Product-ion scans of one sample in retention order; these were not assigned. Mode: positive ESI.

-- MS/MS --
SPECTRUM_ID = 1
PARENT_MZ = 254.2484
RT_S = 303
(254.246 1000)
(209.182 257)
(89.060 252)
(133.080 243)
(214.768 243)
(129.052 238)
(238.178 238)
(132.169 233)
(237.146 233)
(137.095 229)
(239.167 229)
(163.084 224)
(173.129 200)
(249.844 181)
(195.189 171)
(115.074 167)
(225.246 148)
(211.171 100)
(157.851 29)

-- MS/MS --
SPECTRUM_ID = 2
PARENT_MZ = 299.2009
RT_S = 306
(133.066 1000)
(253.189 593)
(197.186 559)
(133.084 534)
(145.099 525)
(269.157 475)
(280.267 458)
(282.046 449)
(280.242 398)
(297.198 381)
(279.229 373)
(198.139 356)
(160.117 331)
(217.195 305)
(238.077 229)
(213.035 119)
(131.867 51)

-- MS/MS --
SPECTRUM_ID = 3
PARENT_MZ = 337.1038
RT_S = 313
(124.032 1000)
(313.882 934)
(171.119 902)
(319.184 885)
(279.160 771)
(209.148 754)
(335.225 754)
(271.219 705)
(301.163 672)
(318.229 639)
(177.123 623)
(195.070 623)
(319.298 541)
(237.152 442)
(175.107 344)
(206.151 344)
(291.197 180)
(147.152 98)
(222.848 98)
(252.939 98)

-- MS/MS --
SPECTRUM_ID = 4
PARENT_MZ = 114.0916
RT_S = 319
(114.092 1000)
(93.011 160)

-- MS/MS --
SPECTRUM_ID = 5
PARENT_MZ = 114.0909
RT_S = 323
(114.091 1000)
(79.497 122)

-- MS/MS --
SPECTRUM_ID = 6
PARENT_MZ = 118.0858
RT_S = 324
(118.086 1000)
(118.141 30)

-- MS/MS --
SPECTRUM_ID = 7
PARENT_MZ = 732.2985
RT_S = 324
(177.055 1000)
(133.066 231)
(295.128 231)
(121.105 175)
(298.093 165)
(328.157 165)
(275.198 158)
(712.399 156)
(140.065 148)
(521.221 144)
(318.296 139)
(567.283 139)
(729.420 139)
(137.058 134)
(324.143 134)
(167.140 129)
(415.147 129)
(169.117 126)
(178.055 124)
(237.075 124)
(203.134 122)
(682.331 122)
(151.074 119)
(177.120 119)
(189.091 119)
(259.171 119)
(387.223 119)
(125.097 117)

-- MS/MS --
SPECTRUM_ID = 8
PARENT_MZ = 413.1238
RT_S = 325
(413.123 1000)
(119.084 804)
(207.063 652)
(373.103 430)
(189.083 424)
(136.082 405)
(411.118 399)
(220.938 392)
(301.218 392)
(207.107 380)
(116.067 374)
(132.082 374)
(225.061 374)
(83.083 367)
(253.195 361)
(140.067 354)
(297.034 335)
(395.213 335)
(97.063 329)
(289.977 323)
(374.103 323)
(269.043 291)
(411.275 291)
(149.024 272)
(213.102 272)
(357.098 272)
(355.076 266)
(379.327 266)

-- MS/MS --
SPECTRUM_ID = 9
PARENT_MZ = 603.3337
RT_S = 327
(77.009 1000)
(171.103 986)
(262.919 932)
(559.196 863)
(97.063 849)
(601.260 835)
(411.255 794)
(181.129 781)
(588.200 781)
(123.110 767)
(561.017 767)
(139.111 753)
(163.111 740)
(191.101 740)
(458.871 740)
(110.065 726)
(261.113 726)
(487.863 712)
(255.170 671)
(353.195 671)
(415.233 671)
(149.094 658)
(212.105 658)
(355.174 658)
(571.314 658)
(176.150 644)
(487.161 644)
(569.325 644)

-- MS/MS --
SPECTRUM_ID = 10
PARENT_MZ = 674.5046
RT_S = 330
(674.500 1000)
(636.387 532)
(227.128 525)
(501.320 454)
(512.955 454)
(335.213 447)
(143.112 433)
(250.898 433)
(658.417 426)
(172.105 418)
(365.133 418)
(450.377 418)
(233.173 411)
(577.383 411)
(175.136 404)
(250.136 404)
(521.313 404)
(279.090 390)
(460.277 383)
(301.031 376)
(471.351 376)
(189.108 369)
(315.219 369)
(658.480 354)
(88.891 347)
(639.440 347)
(377.231 333)
(207.137 326)

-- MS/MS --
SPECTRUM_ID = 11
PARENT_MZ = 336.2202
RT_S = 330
(87.042 1000)
(108.090 635)
(315.123 608)
(206.183 581)
(176.098 568)
(299.258 568)
(278.028 500)
(193.104 460)
(301.777 432)
(246.116 378)

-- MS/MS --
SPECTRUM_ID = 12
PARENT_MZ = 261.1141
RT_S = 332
(244.055 1000)
(109.087 986)
(243.195 959)
(199.111 756)
(105.069 743)
(165.162 716)
(123.119 608)
(149.097 500)
(242.871 486)
(217.119 459)
(128.116 365)
(120.888 81)

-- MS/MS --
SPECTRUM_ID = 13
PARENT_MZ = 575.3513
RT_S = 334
(337.109 1000)
(98.938 565)
(338.113 396)
(95.085 367)
(226.115 362)
(339.265 362)
(292.076 333)
(299.165 333)
(390.701 333)
(293.212 322)
(261.117 311)
(539.353 305)
(175.155 299)
(227.130 299)
(295.159 282)
(385.258 282)
(431.254 282)
(443.280 282)
(140.112 271)
(189.117 271)
(261.146 271)
(160.993 266)
(537.159 266)
(437.269 254)
(235.108 249)
(245.151 249)
(229.145 237)
(421.196 237)

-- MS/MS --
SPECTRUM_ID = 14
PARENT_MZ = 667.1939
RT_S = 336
(353.079 1000)
(337.100 204)
(417.110 152)
(355.129 143)
(354.081 138)
(393.252 138)
(387.674 136)
(560.090 126)
(213.108 124)
(449.218 124)
(351.125 122)
(399.227 119)
(419.244 119)
(286.071 115)
(149.136 112)
(288.919 110)
(353.122 110)
(255.138 108)
(389.084 108)
(433.313 108)
(597.922 108)
(665.457 108)
(207.103 103)
(280.067 103)
(409.190 103)
(463.379 103)
(217.108 101)
(346.243 98)

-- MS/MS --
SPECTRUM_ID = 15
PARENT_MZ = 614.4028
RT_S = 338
(282.280 1000)
(300.289 589)
(283.281 176)
(301.295 169)
(264.266 167)
(252.269 111)
(282.330 93)
(302.297 93)
(329.130 87)
(316.197 76)
(443.179 72)
(118.011 69)
(611.609 66)
(231.165 65)
(211.205 62)
(269.147 62)
(81.072 58)
(282.153 58)
(286.259 58)
(135.078 56)
(311.134 56)
(178.812 55)
(281.840 55)
(230.205 53)
(373.157 53)
(500.359 53)
(281.232 52)
(337.105 52)

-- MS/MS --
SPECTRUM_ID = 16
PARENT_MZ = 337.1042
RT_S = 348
(337.108 1000)
(151.001 270)
(158.128 266)
(335.195 266)
(107.086 261)
(136.082 224)
(333.113 224)
(187.148 216)
(209.153 208)
(308.294 191)
(262.149 187)
(306.822 183)
(240.235 178)
(300.273 178)
(220.758 174)
(278.887 170)
(301.259 154)
(80.947 141)
(222.074 133)
(261.178 125)
(319.288 116)
(306.941 112)
(249.153 25)
(250.885 25)

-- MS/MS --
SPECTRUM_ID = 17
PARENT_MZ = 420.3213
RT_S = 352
(420.317 1000)
(156.079 262)
(81.074 258)
(288.959 225)
(336.685 225)
(259.145 221)
(405.230 221)
(405.162 214)
(110.070 210)
(90.093 203)
(418.788 203)
(412.211 199)
(133.082 196)
(385.110 184)
(368.892 177)
(95.062 173)
(380.179 173)
(235.071 162)
(369.205 159)
(387.153 159)
(380.896 155)
(297.126 151)
(403.284 151)
(150.028 148)
(396.237 144)
(405.318 144)
(320.307 136)
(383.317 136)

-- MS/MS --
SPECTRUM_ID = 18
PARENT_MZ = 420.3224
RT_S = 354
(110.074 1000)
(420.327 539)
(405.158 426)
(384.209 373)
(149.022 361)
(309.153 355)
(369.148 331)
(320.300 325)
(379.974 325)
(129.065 320)
(156.090 320)
(307.104 314)
(405.270 314)
(410.224 314)
(343.231 308)
(161.130 302)
(338.252 302)
(383.228 302)
(322.292 290)
(353.049 284)
(131.035 266)
(201.127 260)
(164.169 254)
(353.127 254)
(111.070 249)
(300.986 249)
(205.059 213)
(232.170 207)

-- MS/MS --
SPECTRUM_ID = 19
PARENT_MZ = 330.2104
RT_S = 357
(193.021 1000)
(149.104 988)
(251.209 938)
(261.223 889)
(245.063 691)
(311.218 629)
(313.140 531)
(150.067 519)
(262.931 519)
(105.035 506)
(163.073 506)
(315.215 469)
(296.229 444)
(149.059 432)
(313.178 395)
(313.273 321)
(311.190 309)
(202.155 210)
(313.217 210)
(94.114 74)

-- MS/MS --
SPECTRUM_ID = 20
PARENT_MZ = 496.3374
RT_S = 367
(184.077 1000)
(243.100 1000)
(185.078 929)
(295.200 900)
(299.285 900)
(393.776 771)
(452.295 771)
(478.347 771)
(247.099 757)
(199.131 729)
(285.264 729)
(358.155 729)
(374.230 729)
(157.100 714)
(476.384 714)
(493.372 671)
(220.894 657)
(366.137 657)
(366.201 657)
(259.139 614)
(80.947 600)
(313.266 586)
(342.227 586)
(429.831 586)
(436.866 586)
(479.104 586)
(241.201 571)
(171.012 543)

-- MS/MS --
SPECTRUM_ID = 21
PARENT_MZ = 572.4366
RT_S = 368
(570.360 1000)
(572.435 757)
(419.260 631)
(177.113 613)
(99.043 595)
(422.245 585)
(327.243 559)
(96.076 549)
(353.269 541)
(217.196 532)
(556.436 522)
(169.120 514)
(385.219 504)
(263.209 487)
(371.225 469)
(104.116 459)
(184.074 441)
(535.346 441)
(216.028 432)
(273.229 432)
(314.267 432)
(392.684 432)
(232.173 423)
(233.079 423)
(366.137 423)
(226.950 414)
(257.206 406)
(537.385 406)

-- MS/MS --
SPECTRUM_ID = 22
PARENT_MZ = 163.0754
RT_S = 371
(105.032 1000)
(163.073 988)
(143.995 302)
(115.964 279)
(102.969 209)

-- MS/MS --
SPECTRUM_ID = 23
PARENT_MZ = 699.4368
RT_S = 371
(699.446 1000)
(143.119 235)
(111.043 228)
(697.431 225)
(443.267 221)
(157.085 211)
(259.971 205)
(149.121 201)
(437.282 201)
(365.126 198)
(411.864 198)
(333.185 195)
(512.347 188)
(140.072 181)
(469.338 181)
(169.091 178)
(83.083 174)
(643.992 171)
(644.451 171)
(656.401 171)
(119.089 168)
(688.149 168)
(648.292 158)
(357.188 154)
(503.330 154)
(697.494 154)
(643.458 151)
(679.464 151)

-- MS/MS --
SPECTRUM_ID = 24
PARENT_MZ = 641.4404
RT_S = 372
(623.419 1000)
(455.297 615)
(211.112 567)
(641.435 567)
(625.393 446)
(171.082 439)
(379.223 439)
(97.028 432)
(234.039 426)
(225.124 412)
(270.218 399)
(271.206 399)
(273.009 399)
(273.177 399)
(371.156 399)
(387.214 392)
(189.163 385)
(605.415 385)
(137.133 378)
(259.132 378)
(260.889 378)
(429.251 378)
(485.324 378)
(89.058 372)
(298.973 372)
(171.100 365)
(400.200 358)
(177.112 351)

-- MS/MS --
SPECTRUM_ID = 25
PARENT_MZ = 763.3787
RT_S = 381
(421.232 1000)
(422.235 271)
(365.140 239)
(321.145 147)
(322.144 69)
(366.139 68)
(377.699 60)
(337.105 57)
(188.111 52)
(321.254 49)
(561.328 46)
(744.476 45)
(420.947 43)
(421.280 43)
(434.252 43)
(163.078 41)
(700.995 41)

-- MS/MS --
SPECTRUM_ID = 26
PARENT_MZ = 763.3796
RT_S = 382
(421.233 1000)
(422.241 296)
(365.135 163)
(269.193 117)
(366.142 116)
(161.099 93)
(321.147 93)
(290.008 88)
(441.181 88)
(289.111 86)
(226.965 85)
(351.989 85)
(420.201 85)
(423.236 85)
(725.303 82)
(160.084 81)
(229.124 78)
(364.791 78)
(420.087 78)
(575.079 78)
(365.722 75)
(405.239 69)
(531.274 68)
(129.097 66)
(221.059 66)
(700.311 66)
(125.097 65)
(421.174 65)

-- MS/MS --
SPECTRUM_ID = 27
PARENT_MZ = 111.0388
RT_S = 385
(97.028 1000)
(91.031 869)
(111.037 810)
(100.011 786)
(87.005 738)
(92.990 690)
(88.003 619)
(99.013 571)
(99.979 310)

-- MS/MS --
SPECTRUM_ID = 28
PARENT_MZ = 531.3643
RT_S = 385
(497.300 1000)
(284.928 957)
(173.122 943)
(164.154 886)
(319.934 871)
(497.336 857)
(343.235 829)
(217.190 800)
(359.209 786)
(511.363 757)
(283.149 743)
(407.142 743)
(449.260 728)
(102.065 714)
(471.347 714)
(339.174 700)
(387.208 700)
(295.696 657)
(366.239 657)
(143.105 628)
(257.149 614)
(317.205 614)
(481.343 614)
(495.338 614)
(171.116 600)
(233.073 600)
(372.206 600)
(477.317 600)

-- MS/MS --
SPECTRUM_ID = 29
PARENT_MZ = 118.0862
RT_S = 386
(118.085 1000)
(104.980 11)

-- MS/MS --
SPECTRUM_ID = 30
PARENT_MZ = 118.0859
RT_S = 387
(118.086 1000)
(117.914 307)

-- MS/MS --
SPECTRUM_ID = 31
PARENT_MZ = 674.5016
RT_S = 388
(674.495 1000)
(597.391 429)
(349.196 424)
(255.182 361)
(224.114 337)
(431.267 337)
(156.184 327)
(351.873 317)
(99.122 312)
(469.290 307)
(189.165 298)
(157.083 293)
(243.125 288)
(245.125 278)
(249.153 278)
(288.273 273)
(433.325 263)
(585.422 259)
(217.154 254)
(177.120 249)
(335.191 249)
(367.119 244)
(659.462 244)
(127.112 239)
(452.332 239)
(488.372 234)
(335.129 229)
(132.983 224)

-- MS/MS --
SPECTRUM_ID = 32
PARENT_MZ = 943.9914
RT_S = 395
(943.986 1000)
(273.101 222)
(940.368 222)
(353.139 215)
(496.277 207)
(413.193 200)
(779.256 200)
(133.087 196)
(488.873 196)
(191.144 193)
(563.997 189)
(194.133 185)
(844.488 185)
(705.238 182)
(246.927 178)
(894.514 178)
(829.484 171)
(331.221 167)
(353.191 167)
(457.157 167)
(743.961 164)
(276.079 160)
(362.914 160)
(487.112 160)
(494.308 160)
(715.421 160)
(337.236 156)
(542.313 156)

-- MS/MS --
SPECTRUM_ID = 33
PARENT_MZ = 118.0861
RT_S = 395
(118.085 1000)
(76.295 21)

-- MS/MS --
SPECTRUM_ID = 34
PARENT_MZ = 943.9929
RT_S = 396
(943.992 1000)
(123.044 408)
(463.298 326)
(543.161 314)
(705.391 273)
(207.146 265)
(307.186 261)
(354.208 253)
(897.042 253)
(917.972 253)
(247.018 249)
(650.177 249)
(162.135 245)
(175.110 245)
(369.194 245)
(913.064 245)
(99.083 241)
(355.162 241)
(365.163 237)
(719.276 237)
(209.156 233)
(335.308 233)
(153.089 229)
(251.090 229)
(511.263 224)
(765.406 224)
(449.133 212)
(753.589 212)

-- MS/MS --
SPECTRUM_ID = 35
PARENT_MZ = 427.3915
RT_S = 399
(324.327 1000)
(325.332 478)
(151.096 389)
(253.180 355)
(167.161 350)
(333.299 350)
(209.159 339)
(324.362 339)
(425.294 328)
(99.077 311)
(320.137 294)
(393.314 289)
(425.335 289)
(294.275 272)
(297.850 272)
(322.271 261)
(347.265 244)
(281.246 239)
(350.339 239)
(269.199 228)
(361.205 222)
(225.100 217)
(407.828 217)
(272.245 211)
(201.077 206)
(289.933 200)
(367.191 200)
(335.195 194)

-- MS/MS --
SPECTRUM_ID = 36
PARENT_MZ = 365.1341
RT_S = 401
(365.136 1000)
(307.300 469)
(256.929 422)
(319.283 406)
(297.095 398)
(261.181 359)
(345.201 344)
(243.096 328)
(217.157 320)
(133.082 312)
(349.294 305)
(299.186 289)
(363.217 281)
(350.882 273)
(346.876 266)
(363.253 266)
(326.165 188)
(143.097 47)
(243.022 47)
(304.175 47)
(328.053 47)

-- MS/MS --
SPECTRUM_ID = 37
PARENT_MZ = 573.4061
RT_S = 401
(133.084 1000)
(564.897 632)
(565.390 534)
(383.238 509)
(318.240 454)
(271.311 417)
(385.172 417)
(317.209 411)
(127.115 368)
(558.360 368)
(295.682 362)
(503.325 362)
(202.050 356)
(213.218 356)
(239.179 350)
(557.383 350)
(89.058 344)
(247.074 344)
(155.101 313)
(343.073 307)
(564.530 307)
(492.352 301)
(557.313 294)
(177.115 288)
(418.926 288)
(516.157 288)
(171.152 282)
(571.336 282)

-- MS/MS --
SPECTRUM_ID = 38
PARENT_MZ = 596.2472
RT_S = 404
(163.075 1000)
(149.062 593)
(193.090 381)
(164.082 212)
(262.925 212)
(194.088 196)
(511.200 192)
(133.084 189)
(89.062 179)
(585.311 179)
(187.180 170)
(341.208 167)
(385.059 167)
(291.153 163)
(292.178 163)
(346.117 163)
(495.328 160)
(163.150 157)
(315.293 157)
(365.281 157)
(195.120 154)
(271.202 154)
(497.336 154)
(577.923 154)
(150.060 151)
(385.178 151)
(322.203 147)
(125.061 144)

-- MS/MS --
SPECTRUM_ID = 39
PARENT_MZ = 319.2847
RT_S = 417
(145.087 1000)
(201.148 755)
(133.094 705)
(151.096 579)
(166.093 566)
(85.103 453)
(89.026 453)
(241.080 409)
(283.265 371)
(97.098 340)
(125.096 340)
(248.006 327)
(260.927 327)
(152.100 321)
(275.191 308)
(150.138 296)
(153.097 277)
(303.219 277)
(300.256 264)
(193.120 220)
(227.055 201)
(317.173 170)
(219.160 151)
(273.006 107)
(171.124 76)

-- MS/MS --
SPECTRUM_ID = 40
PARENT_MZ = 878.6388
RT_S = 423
(878.638 1000)
(133.089 239)
(177.114 168)
(131.076 146)
(87.046 91)
(129.158 91)
(355.222 90)
(547.315 90)
(90.063 89)
(127.150 89)
(113.131 86)
(712.500 84)
(652.744 83)
(134.086 81)
(283.176 81)
(677.247 81)
(784.086 80)
(221.136 78)
(191.145 77)
(139.079 75)
(245.141 75)
(233.067 74)
(483.098 74)
(399.195 72)
(442.213 71)
(254.183 69)
(555.081 69)
(691.454 69)

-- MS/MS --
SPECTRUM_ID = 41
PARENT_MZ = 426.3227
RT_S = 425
(318.198 1000)
(133.085 956)
(199.128 871)
(89.059 844)
(329.191 656)
(151.093 634)
(102.070 571)
(177.110 554)
(221.138 478)
(420.288 451)
(417.810 433)
(347.314 428)
(408.341 402)
(415.254 344)
(326.711 326)
(243.153 322)
(420.793 308)
(95.083 286)
(357.181 286)
(146.090 281)
(411.388 281)
(101.063 263)
(418.310 263)
(193.123 259)
(409.286 259)
(85.098 250)
(367.199 250)
(407.386 250)

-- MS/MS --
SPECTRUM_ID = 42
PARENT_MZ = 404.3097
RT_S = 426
(133.087 1000)
(199.125 641)
(89.057 629)
(296.186 629)
(396.301 583)
(398.265 465)
(221.139 453)
(394.269 435)
(297.191 429)
(188.100 406)
(262.139 400)
(296.209 388)
(111.070 365)
(395.802 365)
(177.115 359)
(174.072 353)
(247.202 347)
(179.091 341)
(320.748 341)
(125.134 335)
(259.094 329)
(183.211 323)
(376.205 323)
(365.152 306)
(124.082 300)
(136.103 294)
(365.262 294)
(102.067 288)

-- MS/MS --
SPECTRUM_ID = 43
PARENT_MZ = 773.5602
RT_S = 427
(773.556 1000)
(133.086 601)
(177.115 416)
(99.114 405)
(290.116 382)
(161.119 376)
(557.355 370)
(87.042 358)
(211.144 358)
(272.271 353)
(90.063 347)
(757.484 347)
(85.098 324)
(117.085 324)
(405.234 324)
(183.211 306)
(592.373 306)
(319.226 301)
(118.089 295)
(490.215 295)
(285.173 283)
(169.099 277)
(100.080 272)
(267.204 272)
(397.241 272)
(521.154 272)
(544.741 272)
(707.469 272)

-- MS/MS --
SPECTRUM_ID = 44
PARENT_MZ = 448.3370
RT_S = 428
(177.110 1000)
(243.168 889)
(413.382 806)
(369.295 796)
(340.708 694)
(85.098 629)
(370.300 611)
(439.808 602)
(89.058 593)
(245.159 574)
(415.280 528)
(311.267 519)
(125.094 481)
(441.812 481)
(214.171 472)
(135.117 463)
(133.083 454)
(127.146 444)
(173.077 435)
(333.305 435)
(426.228 426)
(440.826 417)
(410.361 407)
(351.199 398)
(397.310 398)
(152.996 389)
(440.309 389)
(340.214 370)

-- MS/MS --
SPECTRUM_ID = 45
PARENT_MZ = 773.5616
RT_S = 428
(773.557 1000)
(213.087 667)
(371.240 621)
(199.150 593)
(771.445 593)
(610.307 537)
(89.058 528)
(307.202 528)
(431.279 509)
(281.002 500)
(350.164 491)
(353.228 481)
(591.362 481)
(216.926 472)
(515.253 472)
(221.133 463)
(383.286 463)
(516.265 463)
(672.155 454)
(585.056 444)
(221.160 435)
(459.250 435)
(461.229 435)
(751.037 435)
(355.226 426)
(515.141 426)
(207.197 417)
(271.258 417)

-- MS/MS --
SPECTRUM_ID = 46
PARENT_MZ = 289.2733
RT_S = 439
(107.069 1000)
(289.277 881)
(111.118 619)
(89.062 551)
(253.224 551)
(148.096 534)
(266.168 500)
(133.068 483)
(135.082 483)
(100.118 475)
(180.085 458)
(268.173 458)
(171.134 424)
(108.069 356)
(203.865 322)
(249.925 280)

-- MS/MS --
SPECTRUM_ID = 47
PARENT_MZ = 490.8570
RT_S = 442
(133.087 1000)
(89.061 673)
(184.892 515)
(298.176 436)
(415.276 430)
(201.130 418)
(350.778 406)
(102.067 382)
(177.112 382)
(85.098 364)
(482.849 364)
(221.139 358)
(199.122 352)
(245.134 352)
(457.323 352)
(394.402 339)
(161.079 333)
(188.098 333)
(338.219 327)
(354.219 327)
(164.075 321)
(305.754 321)
(457.352 321)
(184.122 309)
(413.322 309)
(255.208 291)
(353.217 279)
(416.257 279)

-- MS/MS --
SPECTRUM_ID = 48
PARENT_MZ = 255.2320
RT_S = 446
(219.212 1000)
(149.131 934)
(135.117 671)
(107.085 599)
(163.081 545)
(237.224 473)
(125.093 467)
(111.078 455)
(97.100 449)
(83.085 443)
(93.069 425)
(220.210 425)
(151.148 401)
(163.146 395)
(169.099 395)
(177.170 389)
(182.123 383)
(95.086 377)
(99.977 371)
(199.167 353)
(182.166 347)
(97.065 341)
(157.122 341)
(213.183 341)
(143.106 335)
(158.983 335)
(245.125 335)
(127.106 329)

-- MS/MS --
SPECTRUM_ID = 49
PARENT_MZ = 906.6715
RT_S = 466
(906.672 1000)
(89.058 455)
(133.087 325)
(211.245 307)
(430.301 238)
(140.065 235)
(177.125 227)
(283.163 209)
(407.310 209)
(823.558 209)
(436.306 206)
(869.559 206)
(895.531 206)
(419.317 202)
(779.506 195)
(243.221 191)
(368.919 191)
(193.115 188)
(579.205 188)
(371.217 184)
(299.289 173)
(265.102 170)
(511.187 166)
(299.984 162)
(221.154 159)
(815.460 159)
(459.233 155)
(289.094 152)

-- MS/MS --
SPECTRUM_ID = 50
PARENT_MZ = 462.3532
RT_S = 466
(340.209 1000)
(437.236 813)
(133.085 754)
(340.711 664)
(348.730 597)
(453.843 589)
(124.080 575)
(218.146 537)
(102.065 522)
(113.135 500)
(285.916 500)
(264.123 478)
(357.283 478)
(218.108 455)
(456.318 448)
(85.100 440)
(201.170 440)
(199.125 433)
(435.239 425)
(454.818 425)
(259.129 418)
(421.367 410)
(429.333 410)
(361.322 403)
(177.115 396)
(221.133 396)
(449.366 396)
(223.154 388)

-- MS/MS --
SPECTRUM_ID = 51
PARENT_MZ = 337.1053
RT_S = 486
(337.105 1000)
(184.894 622)
(319.308 504)
(229.199 417)
(172.834 409)
(335.263 378)
(335.173 354)
(247.240 346)
(87.043 299)
(158.979 299)
(212.052 252)
(291.261 228)
(216.920 205)
(274.065 189)
(274.137 47)

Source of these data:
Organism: Homo sapiens
MS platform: maXis
Study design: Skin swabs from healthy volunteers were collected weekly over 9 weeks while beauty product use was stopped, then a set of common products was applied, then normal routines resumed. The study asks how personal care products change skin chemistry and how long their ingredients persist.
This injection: clinical group: healthy; method: C18 positive ESI, maXis Q-TOF; material: skin swab, Foot; treatment: personal products resumed; time: week 9
Study: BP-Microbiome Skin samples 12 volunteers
